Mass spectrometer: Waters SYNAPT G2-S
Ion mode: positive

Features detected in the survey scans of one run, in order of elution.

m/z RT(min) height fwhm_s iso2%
197.112 11.26 2.5e2 5 -
230.886 11.26 2.4e2 27 -
193.153 11.26 1.9e2 9 -
95.966 11.26 1.3e2 10 -
165.985 11.28 3.8e2 28 -
301.077 11.28 3.7e2 6 -
143.952 11.28 3.0e2 63 -
256.295 11.28 1.8e2 5 -
205.098 11.28 1.5e2 12 -
72.930 11.30 3.9e2 23 -
149.055 11.30 3.7e2 13 -
435.208 11.30 3.3e2 14 -
339.161 11.30 3.1e2 34 -
319.225 11.30 1.9e2 26 -
135.074 11.30 1.7e2 12 -
236.164 11.31 3.9e2 6 -
250.175 11.31 3.3e2 12 -
140.985 11.31 2.8e2 25 -
123.110 11.31 2.8e2 58 -
187.143 11.31 1.5e2 22 -
121.022 11.33 3.3e2 4 -
1069.416 11.33 2.9e2 5 -
669.290 11.33 2.8e2 9 -
251.197 11.33 2.4e2 25 -
114.084 11.33 1.6e2 32 -
281.170 11.36 2.9e2 7 -
308.210 11.36 1.7e2 8 -
117.062 11.36 1.6e2 14 -
295.225 11.38 3.4e2 14 -
218.150 11.38 3.2e2 47 -
157.078 11.38 2.7e2 9 -
151.107 11.38 2.3e2 10 -
457.279 11.38 2.3e2 12 -
350.253 11.38 1.5e2 6 -
203.175 11.38 1.3e2 7 -
237.220 11.42 2.8e2 10 -
78.991 11.42 2.4e2 34 -
172.127 11.42 2.3e2 14 -
127.972 11.42 2.3e2 7 -
179.029 11.42 2.0e2 12 -
367.266 11.42 1.9e2 13 -
301.142 11.42 1.8e2 9 -
83.078 11.42 1.7e2 16 -
259.164 11.42 1.4e2 13 -
89.052 11.42 1.2e2 15 -
361.181 11.42 1.2e2 11 -
199.165 11.44 4.0e2 9 -
271.082 11.44 3.7e2 3 -
223.166 11.44 3.2e2 10 -
293.211 11.44 2.9e2 9 -
460.202 11.44 2.6e2 30 -
250.181 11.44 2.3e2 13 -
154.092 11.44 1.6e2 11 -
245.151 11.44 1.3e2 15 -
295.187 11.46 3.7e2 14 -
199.145 11.46 3.3e2 10 -
542.399 11.46 2.6e2 10 -
304.300 11.46 2.1e2 15 -
359.170 11.46 1.6e2 12 -
339.183 11.46 1.5e2 14 -
215.885 11.48 3.5e2 9 -
87.997 11.48 3.2e2 61 -
451.185 11.48 3.0e2 13 -
329.210 11.48 2.9e2 34 -
195.024 11.48 2.9e2 21 -
101.957 11.48 2.6e2 24 -
167.012 11.48 2.5e2 14 -
270.103 11.48 2.3e2 17 -
81.062 11.48 2.2e2 27 -
197.124 11.48 2.1e2 22 -
381.177 11.48 1.7e2 8 -
237.073 11.48 1.6e2 12 -
214.136 11.48 1.2e2 10 -
451.193 11.50 4.1e2 8 -
427.287 11.50 4.1e2 12 -
281.099 11.50 2.6e2 24 -
195.119 11.50 2.4e2 21 -
209.186 11.52 4.0e2 15 -
95.078 11.52 3.9e2 14 -
291.193 11.52 3.1e2 16 -
233.073 11.52 3.0e2 40 -
99.956 11.52 2.9e2 16 -
372.192 11.52 2.9e2 37 -
257.134 11.52 2.6e2 25 -
170.091 11.52 2.5e2 40 -
441.307 11.52 2.5e2 18 -
414.143 11.52 1.7e2 31 -
163.143 11.52 1.7e2 6 -
159.111 11.52 1.7e2 8 -
358.370 11.54 3.9e2 4 -
289.214 11.54 2.3e2 27 -
92.959 11.54 1.9e2 15 -
785.302 11.54 1.7e2 13 -
379.226 11.54 1.4e2 13 -
175.010 11.56 4.1e2 7 -
284.236 11.56 4.0e2 5 -
194.112 11.56 3.6e2 13 -
385.174 11.56 3.1e2 10 -
353.210 11.56 2.4e2 13 -
153.121 11.56 1.7e2 10 -
440.364 11.56 1.4e2 10 -
542.454 11.58 3.5e2 11 -
237.218 11.58 3.5e2 9 -
295.200 11.58 3.3e2 5 -
309.186 11.58 3.2e2 9 -
140.988 11.58 2.7e2 12 -
359.169 11.58 2.5e2 18 -
825.349 11.58 1.4e2 12 -
173.076 11.59 3.3e2 17 -
489.220 11.59 2.9e2 19 -
213.107 11.59 2.5e2 19 -
790.615 11.59 1.8e2 5 -
281.103 11.59 1.7e2 8 -
423.336 11.59 1.6e2 7 -
662.286 11.63 3.4e2 8 -
646.319 11.63 3.3e2 8 -
213.180 11.63 2.6e2 11 -
253.102 11.63 2.5e2 11 -
621.345 11.63 2.2e2 9 -
251.091 11.63 2.1e2 26 -
355.226 11.63 1.9e2 10 -
507.230 11.63 1.8e2 15 -
605.368 11.65 3.7e2 40 -
126.096 11.65 3.6e2 20 -
139.106 11.65 2.1e2 16 -
253.213 11.65 2.0e2 18 -
302.079 11.65 1.8e2 13 -
127.972 11.65 1.4e2 12 -
179.102 11.68 3.6e2 7 -
213.883 11.68 3.3e2 12 -
214.249 11.68 3.2e2 19 -
341.196 11.68 3.1e2 20 -
253.215 11.68 2.6e2 15 -
564.349 11.68 2.0e2 9 -
100.502 11.71 3.8e2 18 -
90.500 11.71 3.5e2 29 -
522.342 11.71 3.2e2 7 -
159.111 11.71 3.1e2 13 -
143.975 11.71 2.9e2 31 -
279.231 11.71 2.3e2 36 -
457.279 11.71 2.2e2 20 -
425.271 11.71 2.0e2 12 -
181.152 11.71 1.8e2 12 -
145.095 11.74 4.2e2 7 -
150.097 11.74 4.0e2 11 -
373.188 11.74 3.9e2 32 -
207.169 11.74 3.5e2 11 -
133.094 11.74 3.5e2 13 -
179.029 11.74 2.9e2 18 -
284.235 11.74 2.4e2 13 -
824.356 11.74 2.1e2 15 -
240.090 11.74 1.8e2 9 -
413.145 11.76 4.2e2 17 -
311.196 11.76 2.4e2 11 -
140.985 11.76 2.2e2 15 -
170.091 11.76 2.1e2 11 -
125.957 11.76 2.0e2 28 -
365.211 11.76 1.9e2 16 -
217.193 11.76 1.7e2 12 -
435.206 11.77 4.0e2 15 -
980.633 11.77 3.9e2 11 -
251.087 11.77 2.2e2 5 -
158.090 11.77 2.2e2 25 -
193.155 11.77 2.1e2 23 -
140.076 11.77 2.1e2 15 -
876.560 11.77 1.6e2 15 -
339.162 11.79 3.6e2 23 -
513.327 11.79 3.4e2 7 -
413.221 11.79 2.6e2 14 -
167.123 11.79 2.5e2 30 -
241.065 11.79 2.2e2 17 -
556.472 11.79 2.0e2 11 -
225.180 11.79 2.0e2 29 -
188.086 11.79 1.6e2 19 -
250.173 11.79 1.2e2 7 -
282.279 11.83 3.2e2 32 -
167.982 11.83 2.4e2 24 -
321.241 11.83 2.1e2 11 -
335.222 11.87 3.2e2 34 -
192.141 11.87 2.4e2 19 -
358.176 11.90 3.8e2 25 -
145.948 11.90 2.1e2 33 -
312.326 11.93 3.7e2 41 -
195.115 11.93 2.9e2 18 -
202.104 11.93 2.0e2 21 -
367.264 11.93 1.4e2 25 -
978.417 11.96 4.1e2 13 -
263.234 11.96 3.4e2 18 -
164.073 11.96 3.0e2 13 -
161.126 11.96 1.6e2 28 -
81.063 11.99 2.8e2 25 -
269.206 11.99 2.7e2 25 -
350.255 11.99 2.2e2 13 -
495.258 12.05 3.0e2 16 -
229.140 12.05 2.9e2 31 -
281.099 12.05 2.4e2 27 -
107.079 12.05 1.3e2 23 -
317.210 12.08 4.2e2 11 -
570.485 12.08 2.0e2 13 -
752.619 12.08 1.5e2 18 -
206.135 12.08 1.3e2 21 -
251.162 12.10 4.0e2 13 -
556.294 12.10 2.5e2 11 -
235.202 12.10 1.9e2 15 -
156.127 12.10 1.9e2 13 -
213.107 12.10 1.7e2 20 -
196.151 12.10 1.7e2 11 -
460.201 12.10 1.4e2 10 -
177.107 12.12 3.4e2 25 -
177.121 12.12 2.7e2 27 -
451.184 12.12 2.4e2 13 -
165.072 12.12 2.2e2 13 -
219.207 12.12 1.8e2 11 -
247.165 12.15 2.1e2 27 -
432.288 12.15 1.5e2 9 -
119.079 12.17 2.7e2 21 -
251.197 12.17 2.3e2 13 -
78.992 12.17 2.3e2 16 -
221.146 12.17 1.8e2 13 -
593.457 12.17 1.8e2 8 -
173.128 12.17 1.3e2 13 -
164.113 12.20 3.6e2 26 -
237.219 12.20 3.3e2 22 -
195.134 12.20 3.2e2 19 -
218.150 12.20 3.0e2 12 -
719.546 12.20 2.8e2 9 -
356.300 12.20 2.6e2 23 -
113.063 12.20 1.9e2 25 -
399.333 12.20 1.5e2 15 -
329.288 12.20 1.5e2 11 -
135.110 12.26 4.2e2 10 -
140.988 12.26 3.2e2 25 -
623.468 12.26 3.2e2 8 -
279.230 12.26 3.0e2 12 -
598.517 12.26 2.6e2 11 -
163.143 12.26 2.4e2 9 -
132.049 12.26 2.1e2 21 -
194.114 12.26 2.0e2 10 -
137.126 12.26 2.0e2 22 -
233.073 12.28 3.1e2 5 -
70.057 12.28 2.8e2 31 -
98.064 12.28 2.2e2 10 -
747.572 12.28 2.0e2 13 -
158.090 12.28 1.9e2 7 -
152.075 12.28 1.7e2 24 -
182.184 12.29 3.7e2 20 -
751.507 12.29 3.3e2 2 -
340.395 12.29 3.3e2 7 -
508.397 12.29 3.1e2 18 -
430.394 12.29 2.8e2 15 -
284.237 12.29 2.4e2 14 -
108.049 12.29 2.1e2 18 -
171.143 12.30 3.8e2 7 -
457.281 12.30 3.3e2 7 -
719.554 12.30 2.6e2 9 -
137.101 12.30 2.3e2 16 -
723.449 12.31 4.1e2 9 -
767.483 12.31 4.0e2 6 -
302.141 12.31 3.1e2 6 -
231.131 12.31 2.9e2 14 -
402.360 12.31 2.9e2 20 -
281.100 12.31 2.3e2 14 -
237.181 12.31 2.2e2 8 -
326.219 12.31 2.0e2 9 -
685.500 12.31 1.9e2 5 -
579.345 12.31 1.8e2 13 -
729.523 12.31 1.4e2 5 -
191.124 12.32 3.2e2 21 -
85.068 12.32 3.0e2 6 -
168.109 12.32 2.2e2 15 -
143.974 12.32 2.1e2 8 -
219.171 12.33 4.2e2 9 -
441.303 12.33 3.4e2 33 -
556.454 12.33 3.3e2 8 -
663.447 12.35 4.2e2 9 -
293.207 12.35 2.5e2 12 -
457.291 12.35 2.2e2 8 -
332.332 12.35 1.9e2 14 -
641.465 12.37 4.2e2 5 -
146.973 12.37 2.3e2 6 -
854.615 12.41 3.1e2 11 -
394.239 12.41 2.6e2 8 -
467.231 12.41 2.0e2 15 -
818.390 12.44 3.0e2 41 -
476.178 12.44 2.8e2 10 -
164.077 12.44 2.1e2 13 -
619.414 12.44 2.0e2 10 -
733.565 12.48 3.3e2 10 -
593.367 12.48 2.6e2 6 -
229.137 12.50 3.7e2 11 -
572.438 12.50 3.6e2 19 -
196.151 12.50 2.4e2 13 -
142.092 12.50 2.3e2 10 -
194.114 12.50 2.0e2 9 -
370.317 12.50 1.9e2 8 -
427.288 12.51 4.2e2 11 -
371.186 12.51 4.2e2 9 -
113.100 12.51 4.1e2 15 -
326.216 12.51 3.4e2 8 -
354.285 12.51 3.2e2 8 -
357.242 12.51 3.2e2 14 -
121.094 12.51 2.3e2 31 -
548.342 12.51 2.2e2 7 -
113.052 12.51 2.0e2 12 -
225.087 12.51 1.8e2 11 -
311.219 12.52 2.8e2 3 -
281.246 12.52 2.8e2 28 -
413.274 12.52 2.5e2 12 -
229.231 12.52 2.0e2 6 -
97.094 12.52 1.9e2 8 -
557.427 12.53 3.7e2 6 -
162.096 12.53 3.4e2 14 -
617.400 12.53 2.8e2 5 -
371.224 12.53 2.7e2 5 -
549.428 12.53 2.5e2 4 -
723.527 12.53 2.4e2 8 -
720.549 12.53 1.9e2 5 -
193.100 12.54 3.0e2 15 -
393.324 12.55 3.4e2 4 -
573.372 12.55 3.1e2 7 -
610.199 12.55 3.1e2 17 -
443.310 12.55 2.7e2 3 -
435.211 12.55 2.1e2 5 -
137.088 12.55 1.8e2 7 -
133.079 12.56 3.6e2 23 -
305.268 12.56 3.6e2 3 -
567.342 12.56 3.2e2 9 -
371.281 12.56 2.8e2 4 -
484.267 12.56 2.8e2 17 -
529.390 12.56 2.6e2 9 -
568.343 12.56 2.5e2 6 -
393.302 12.56 2.0e2 4 -
349.296 12.57 3.9e2 3 -
299.199 12.57 3.1e2 5 -
170.090 12.57 2.6e2 28 -
109.094 12.57 2.5e2 20 -
178.127 12.57 2.3e2 24 -
241.881 12.59 4.1e2 20 -
269.245 12.59 3.9e2 8 -
523.313 12.59 3.8e2 6 -
229.140 12.59 3.0e2 19 -
329.210 12.59 2.9e2 8 -
467.240 12.59 2.8e2 15 -
247.239 12.59 2.6e2 12 -
287.201 12.59 2.1e2 11 -
463.311 12.61 4.1e2 9 -
183.095 12.61 3.6e2 4 -
156.127 12.61 3.5e2 14 -
227.125 12.61 3.4e2 21 -
271.151 12.61 2.8e2 16 -
397.273 12.61 2.8e2 8 -
123.073 12.61 2.5e2 16 -
175.143 12.61 2.2e2 12 -
253.213 12.61 1.5e2 8 -
347.201 12.62 4.1e2 7 -
171.142 12.62 2.9e2 18 -
219.207 12.62 2.0e2 8 -
139.080 12.65 3.9e2 116 -
293.210 12.65 3.7e2 11 -
209.185 12.65 3.2e2 46 -
952.619 12.65 3.1e2 7 -
142.091 12.65 2.5e2 21 -
551.446 12.69 2.6e2 26 -
176.112 12.69 2.6e2 12 -
480.283 12.69 1.7e2 24 -
577.219 12.72 4.3e2 65 -
614.500 12.72 4.2e2 19 -
441.332 12.72 4.1e2 12 -
363.253 12.72 3.9e2 15 -
313.273 12.74 3.2e2 29 -
245.224 12.74 2.9e2 11 -
112.088 12.74 2.5e2 33 -
495.257 12.74 2.0e2 12 -
111.049 12.74 1.6e2 16 -
746.569 12.77 2.0e2 13 -
82.058 12.77 1.6e2 22 -
305.244 12.80 3.1e2 25 -
140.986 12.80 2.5e2 19 -
341.306 12.80 2.5e2 17 -
733.559 12.83 3.8e2 13 -
689.445 12.83 3.8e2 13 -
142.982 12.83 3.1e2 19 -
117.953 12.83 2.8e2 42 -
948.771 12.83 2.2e2 15 -
145.948 12.83 2.1e2 20 -
192.083 12.83 2.1e2 19 -
663.466 12.87 2.9e2 39 -
250.177 12.87 2.9e2 23 -
261.108 12.87 2.0e2 15 -
293.108 12.87 1.9e2 15 -
78.991 12.92 4.2e2 41 -
689.552 12.92 4.1e2 23 -
610.205 12.92 3.7e2 11 -
195.156 12.92 3.6e2 33 -
138.059 12.92 3.1e2 46 -
399.279 12.92 2.8e2 17 -
191.102 12.92 2.7e2 20 -
261.128 12.92 2.4e2 21 -
100.502 12.96 3.7e2 72 -
158.090 12.96 2.5e2 15 -
